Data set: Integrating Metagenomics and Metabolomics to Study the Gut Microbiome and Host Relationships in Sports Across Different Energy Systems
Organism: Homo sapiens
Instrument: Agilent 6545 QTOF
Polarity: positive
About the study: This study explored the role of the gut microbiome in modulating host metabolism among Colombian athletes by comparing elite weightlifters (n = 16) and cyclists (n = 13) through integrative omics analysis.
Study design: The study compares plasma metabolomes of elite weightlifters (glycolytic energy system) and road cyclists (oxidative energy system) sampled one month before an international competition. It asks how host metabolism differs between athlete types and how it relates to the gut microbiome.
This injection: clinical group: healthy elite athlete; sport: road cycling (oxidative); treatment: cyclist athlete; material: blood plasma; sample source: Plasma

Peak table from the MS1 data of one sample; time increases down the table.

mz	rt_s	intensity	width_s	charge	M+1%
57.070	779	1.2e3	14	-	-
468.390	780	7.9e3	7	1	23
575.284	780	5.9e3	6	1	28
451.363	780	1.9e3	6	-	-
627.536	780	1.5e3	40	-	-
419.316	780	1.4e3	12	-	-
607.181	781	2.3e3	10	-	-
661.453	781	1.7e3	11	-	-
908.509	781	1.5e3	13	-	-
185.117	781	1.3e3	18	-	-
862.508	781	1.2e3	19	-	-
67.998	781	1.2e3	7	-	-
163.112	782	2.1e3	7	-	-
884.498	782	1.9e3	29	-	-
112.099	782	1.5e3	18	-	-
763.558	782	1.4e3	5	-	-
71.086	782	1.2e3	11	-	-
402.358	783	2.6e3	7	-	-
905.482	783	2.4e3	16	1	67
233.174	783	1.6e3	5	-	-
232.170	784	3.3e3	6	-	-
617.426	784	2.4e3	12	1	57
93.956	784	1.8e3	35	-	-
455.391	784	1.8e3	5	-	-
352.340	784	1.4e3	26	-	-
489.357	784	1.3e3	6	-	-
312.363	785	8.4e3	7	1	24
512.417	785	7.2e3	6	1	33
311.295	785	6.6e3	4	-	-
517.372	785	2.8e3	7	-	-
619.311	785	2.6e3	6	1	48
105.070	785	2.3e3	11	-	-
881.485	785	1.8e3	18	-	-
406.330	785	1.8e3	13	-	-
503.333	785	1.7e3	8	-	-
725.559	785	1.5e3	39	-	-
87.937	785	1.4e3	28	-	-
778.536	785	1.2e3	34	-	-
860.501	785	1.1e3	48	-	-
281.248	786	3.2e3	16	1	30
573.401	786	3.0e3	9	1	54
107.086	786	1.5e3	13	-	-
744.554	786	1.5e3	14	-	-
530.378	786	1.5e3	8	-	-
114.091	786	1.4e3	12	-	-
769.627	786	1.4e3	8	-	-
502.328	786	1.3e3	17	-	-
479.334	786	1.3e3	15	-	-
98.972	786	1.3e3	18	-	-
719.570	786	1.2e3	9	-	-
864.502	786	1.2e3	6	-	-
483.369	787	4.3e3	9	-	-
904.479	787	4.2e3	15	-	-
809.644	787	2.7e3	13	-	-
810.653	787	2.6e3	8	-	-
191.144	787	2.4e3	7	-	-
310.311	787	1.9e3	4	-	-
481.350	787	1.8e3	4	-	-
816.588	787	1.7e3	21	-	-
121.073	787	1.5e3	15	-	-
886.504	787	1.4e3	25	-	-
885.500	787	1.3e3	13	-	-
279.233	788	5.8e3	6	-	-
464.314	788	3.1e3	5	-	-
538.245	788	2.9e3	4	-	-
505.350	788	2.6e3	5	-	-
548.405	788	2.5e3	16	-	-
221.190	788	2.3e3	7	-	-
880.478	788	2.1e3	27	-	-
280.235	788	2.1e3	5	-	-
882.493	788	2.1e3	30	-	-
341.288	788	1.8e3	9	-	-
323.277	788	1.5e3	8	-	-
504.341	788	1.5e3	5	-	-
862.506	788	1.3e3	4	-	-
839.636	788	1.3e3	8	-	-
690.564	788	1.2e3	7	-	-
556.443	789	6.6e3	5	1	26
529.375	789	3.7e3	8	-	-
485.349	789	3.6e3	8	-	-
458.386	789	1.8e3	5	-	-
346.010	789	1.7e3	6	-	-
461.325	789	1.6e3	7	-	-
165.091	789	1.6e3	9	-	-
715.576	789	1.2e3	7	-	-
830.567	790	4.0e3	20	-	-
291.232	790	2.7e3	23	-	-
315.180	790	2.1e3	5	-	-
209.153	790	1.4e3	13	-	-
359.207	790	1.4e3	7	-	-
487.340	790	1.3e3	14	-	-
465.356	790	1.3e3	16	-	-
441.322	791	4.3e3	7	1	19
397.296	791	2.7e3	6	-	-
600.469	792	3.6e3	16	-	-
566.340	792	3.0e3	7	-	-
601.472	792	2.3e3	5	-	-
414.322	792	2.3e3	14	-	-
927.134	792	1.9e3	6	-	-
271.154	792	1.9e3	17	-	-
691.274	792	1.2e3	7	-	-
842.489	792	1.2e3	5	-	-
623.292	793	7.9e3	7	1	45
550.830	793	7.4e3	5	2	82
1070.217	793	7.2e3	4	-	-
535.355	793	6.3e3	5	2	63
258.110	793	5.5e3	5	-	-
797.037	793	4.6e3	6	2	124
808.032	793	4.5e3	5	2	75
314.029	793	4.5e3	6	-	-
641.450	793	3.8e3	6	1	51
1067.209	793	2.8e3	4	-	-
536.353	793	2.8e3	5	-	-
592.347	793	2.7e3	8	1	58
316.025	793	2.0e3	4	-	-
814.568	793	1.9e3	10	-	-
166.062	793	1.8e3	5	-	-
823.504	793	1.8e3	8	-	-
680.427	793	1.7e3	8	-	-
281.663	793	1.4e3	4	-	-
812.514	794	7.2e3	5	2	105
125.000	794	7.1e3	6	-	-
580.291	794	6.1e3	6	1	52
869.374	794	5.7e3	8	1	56
543.345	794	5.3e3	5	2	61
619.295	794	5.3e3	7	1	39
1091.701	794	3.8e3	6	1	62
608.324	794	2.9e3	7	-	-
825.505	794	2.6e3	4	2	130
247.205	794	2.0e3	20	-	-
864.481	794	1.6e3	19	-	-
568.336	794	1.6e3	8	-	-
811.368	794	1.3e3	5	-	-
550.387	795	6.2e3	6	1	36
487.281	795	6.0e3	8	1	27
606.287	795	4.2e3	7	-	-
644.495	795	3.5e3	16	1	36
797.588	795	2.2e3	19	1	64
842.985	795	1.8e3	5	2	88
931.112	795	1.6e3	5	-	-
942.113	795	1.6e3	6	2	98
486.353	795	1.2e3	12	-	-
891.356	796	2.0e3	7	-	-
681.431	796	1.8e3	9	2	90
717.590	796	1.4e3	32	-	-
618.264	796	1.4e3	8	-	-
937.127	796	1.4e3	5	2	118
646.279	797	7.9e3	11	1	37
820.527	797	5.8e3	49	-	-
662.253	797	2.3e3	6	1	43
776.573	797	2.1e3	6	-	-
341.287	797	1.6e3	20	-	-
798.566	797	1.6e3	18	-	-
662.323	797	1.2e3	4	-	-
796.526	798	3.4e3	9	-	-
431.393	798	1.5e3	41	-	-
820.594	799	2.0e3	9	-	-
129.018	800	1.5e3	8	-	-
477.357	800	1.4e3	11	-	-
151.112	800	1.3e3	7	-	-
872.540	800	1.2e3	27	-	-
561.489	800	1.2e3	5	-	-
281.052	801	2.5e3	7	-	-
165.055	801	1.4e3	44	-	-
122.054	801	1.3e3	17	-	-
105.034	802	1.8e3	28	-	-
788.558	802	1.6e3	7	-	-
774.566	802	1.4e3	12	-	-
481.351	802	1.3e3	4	-	-
519.405	802	1.3e3	4	-	-
71.930	802	1.3e3	6	-	-
421.332	802	1.2e3	17	-	-
486.379	803	3.1e3	6	1	45
285.243	803	2.0e3	4	-	-
419.316	803	1.6e3	19	-	-
825.569	803	1.3e3	6	-	-
771.569	803	1.3e3	17	-	-
856.584	803	1.2e3	11	-	-
583.325	804	3.4e3	6	1	46
376.320	804	3.0e3	5	-	-
282.279	804	2.8e3	5	-	-
123.117	804	2.0e3	36	-	-
489.357	804	1.4e3	4	-	-
277.216	804	1.3e3	9	-	-
336.326	805	5.4e3	5	-	-
80.940	805	1.8e3	57	-	-
529.351	805	1.7e3	5	-	-
773.613	805	1.2e3	9	-	-
719.537	805	1.2e3	5	-	-
444.406	806	1.6e3	4	-	-
115.964	806	1.5e3	25	-	-
777.575	806	1.5e3	5	-	-
256.301	806	1.2e3	15	-	-
718.575	806	1.2e3	14	1	62
224.128	807	4.3e3	49	-	-
600.477	807	3.0e3	5	1	42
770.569	807	2.1e3	5	-	-
177.112	807	1.7e3	54	-	-
864.494	807	1.4e3	10	1	88
74.938	807	1.3e3	15	-	-
295.228	807	1.2e3	10	-	-
271.205	807	1.2e3	4	-	-
468.442	808	4.1e3	5	1	39
195.122	808	1.6e3	11	-	-
815.630	808	1.4e3	24	-	-
407.335	808	1.4e3	8	-	-
480.427	808	1.2e3	15	-	-
219.175	809	2.2e3	6	-	-
889.530	809	2.1e3	45	-	-
798.596	809	1.7e3	7	-	-
102.955	809	1.4e3	19	-	-
424.364	809	1.4e3	11	-	-
903.486	809	1.2e3	8	-	-
722.537	809	1.2e3	7	-	-
503.335	810	3.0e3	6	-	-
311.201	810	2.7e3	7	-	-
97.065	810	2.3e3	7	-	-
481.352	810	1.8e3	4	-	-
288.254	810	1.3e3	23	-	-
572.370	811	4.9e3	5	1	49
157.123	811	3.9e3	4	-	-
55.055	811	3.3e3	15	-	-
688.522	811	3.1e3	7	1	46
97.102	811	2.7e3	8	-	-
287.222	811	2.7e3	5	-	-
788.669	811	2.5e3	19	-	-
167.107	811	2.1e3	6	-	-
355.070	811	1.4e3	12	-	-
101.060	811	1.4e3	47	-	-
81.070	811	1.3e3	9	-	-
131.086	811	1.3e3	12	-	-
798.556	811	1.2e3	8	-	-
149.035	811	1.2e3	19	-	-
860.668	811	1.2e3	16	-	-
592.471	812	2.1e3	48	-	-
93.070	812	1.3e3	9	-	-
888.527	812	1.3e3	24	-	-
282.280	813	3.5e3	5	-	-
736.522	813	1.8e3	15	-	-
467.372	813	1.7e3	10	-	-
644.496	814	4.0e3	5	1	58
228.232	814	3.9e3	5	-	-
505.350	814	3.9e3	8	-	-
468.344	814	2.2e3	6	-	-
450.321	814	2.2e3	12	-	-
406.330	814	2.1e3	43	-	-
223.169	814	1.7e3	4	-	-
346.009	814	1.5e3	35	-	-
416.368	814	1.4e3	20	-	-
716.521	814	1.4e3	18	-	-
585.374	814	1.3e3	18	-	-
591.460	814	1.3e3	43	-	-
302.019	815	3.4e3	47	-	-
466.360	815	2.9e3	9	-	-
93.956	815	1.9e3	41	-	-
75.955	815	1.2e3	21	-	-
199.170	816	4.5e3	5	-	-
860.494	816	1.7e3	18	-	-
271.319	816	1.4e3	59	-	-
605.444	816	1.2e3	9	-	-
445.332	816	1.2e3	8	-	-
600.469	817	5.0e3	6	1	46
344.316	817	3.1e3	4	-	-
310.207	817	2.4e3	11	-	-
648.468	817	2.1e3	30	1	60
150.027	817	1.9e3	21	-	-
848.269	817	1.3e3	12	-	-
451.343	817	1.2e3	13	-	-
481.351	818	5.2e3	5	-	-
552.402	818	3.0e3	5	1	49
579.220	818	2.1e3	13	-	-
118.967	818	2.1e3	36	-	-
503.376	818	1.5e3	12	-	-
672.490	818	1.2e3	15	-	-
574.265	819	2.2e3	18	-	-
560.416	819	1.7e3	26	-	-
823.541	819	1.6e3	35	-	-
525.402	819	1.6e3	7	-	-
304.318	819	1.3e3	9	-	-
834.658	819	1.2e3	6	-	-
556.443	820	6.2e3	5	1	38
531.365	820	3.3e3	6	-	-
920.454	820	2.2e3	45	-	-
121.040	820	2.0e3	18	-	-
781.616	820	1.6e3	25	-	-
74.938	820	1.5e3	6	-	-
59.049	820	1.3e3	11	-	-
719.536	820	1.3e3	11	-	-
532.374	821	4.2e3	7	1	46
116.972	821	3.5e3	61	-	-
819.608	821	2.1e3	24	-	-
163.076	821	1.6e3	51	-	-
338.377	821	1.3e3	12	-	-
158.154	821	1.2e3	13	-	-
790.574	822	4.9e3	46	-	-
580.417	822	2.2e3	6	-	-
678.507	822	2.0e3	30	-	-
461.325	822	1.6e3	30	-	-
725.558	822	1.5e3	29	-	-
764.523	822	1.4e3	18	-	-
419.352	822	1.3e3	8	-	-
451.364	823	2.3e3	5	-	-
561.414	823	2.2e3	9	-	-
383.205	823	2.2e3	29	-	-
558.404	823	2.2e3	13	2	80
530.358	823	2.1e3	6	-	-
828.551	823	1.5e3	54	-	-
890.507	823	1.4e3	16	-	-
814.571	823	1.4e3	25	-	-
141.114	823	1.3e3	14	-	-
896.451	823	1.3e3	12	-	-
481.351	824	7.6e3	5	1	27
468.390	824	6.5e3	7	1	41
425.215	824	3.5e3	6	-	-
129.018	824	3.4e3	9	-	-
185.081	824	3.3e3	6	-	-
478.330	824	3.1e3	103	-	-
139.002	824	2.7e3	9	-	-
386.382	824	2.2e3	26	-	-
617.475	824	1.9e3	36	-	-
135.117	824	1.7e3	40	-	-
121.072	824	1.5e3	30	-	-
628.463	824	1.3e3	19	-	-
524.449	824	1.2e3	7	-	-
325.181	825	7.8e3	5	-	-
376.320	825	6.3e3	7	1	28
319.299	825	3.9e3	7	-	-
732.606	825	3.4e3	33	-	-
57.070	825	1.8e3	25	-	-
429.336	825	1.6e3	15	-	-
524.454	825	1.5e3	19	-	-
826.560	825	1.4e3	21	-	-
720.588	825	1.4e3	29	-	-
111.008	825	1.3e3	14	-	-
880.509	825	1.2e3	4	-	-
538.387	826	6.0e3	8	1	37
424.364	826	5.8e3	5	1	40
479.371	826	4.4e3	4	-	-
407.337	826	4.3e3	6	-	-
319.285	826	4.1e3	6	-	-
133.086	826	2.5e3	21	-	-
339.272	826	2.2e3	18	-	-
766.631	826	1.7e3	8	-	-
536.392	827	5.4e3	5	2	37
107.049	827	2.9e3	20	-	-
297.242	827	2.2e3	10	-	-
380.338	827	2.2e3	4	-	-
485.323	827	2.2e3	12	-	-
568.458	827	2.1e3	6	-	-
798.594	827	1.7e3	8	-	-
774.563	827	1.5e3	26	-	-
230.248	827	1.4e3	7	-	-
449.324	827	1.2e3	13	-	-
386.234	828	4.8e3	5	-	-
788.667	828	2.6e3	6	-	-
372.253	828	2.0e3	4	-	-
445.333	828	1.6e3	15	-	-
812.547	828	1.5e3	7	-	-
890.526	828	1.4e3	45	-	-
797.655	828	1.4e3	20	-	-
489.355	829	2.8e3	23	-	-
816.640	829	2.4e3	24	-	-
514.377	829	2.3e3	8	2	93
692.495	829	1.8e3	29	-	-
932.506	829	1.3e3	30	-	-
719.564	829	1.3e3	4	-	-
911.238	829	1.3e3	18	-	-
519.406	829	1.2e3	15	-	-
730.539	830	2.0e3	43	-	-
921.456	830	1.8e3	41	-	-
431.352	830	1.7e3	33	-	-
734.595	830	1.6e3	8	-	-
793.557	830	1.4e3	13	-	-
742.628	830	1.2e3	4	-	-
620.495	831	5.2e3	21	1	30
886.507	831	1.6e3	38	-	-
520.338	831	1.5e3	43	-	-
852.555	831	1.3e3	10	-	-
748.546	831	1.2e3	10	-	-
281.248	832	6.7e3	13	1	23
507.366	832	6.6e3	10	-	-
465.358	832	5.1e3	11	1	39
492.366	832	2.4e3	5	-	-
277.217	832	2.1e3	14	-	-
299.259	832	2.0e3	17	-	-
794.528	832	1.6e3	19	-	-
771.572	832	1.6e3	11	-	-
150.026	832	1.5e3	9	-	-
718.579	832	1.5e3	21	-	-
815.691	832	1.4e3	45	-	-
798.653	832	1.4e3	13	-	-
419.352	832	1.4e3	9	-	-
300.290	833	4.7e3	4	-	-
502.318	833	4.0e3	5	-	-
189.112	833	3.3e3	5	-	-
524.250	833	2.5e3	5	-	-
788.558	833	2.4e3	19	-	-
171.102	833	2.2e3	5	-	-
745.557	833	1.5e3	15	-	-
779.541	833	1.4e3	44	-	-
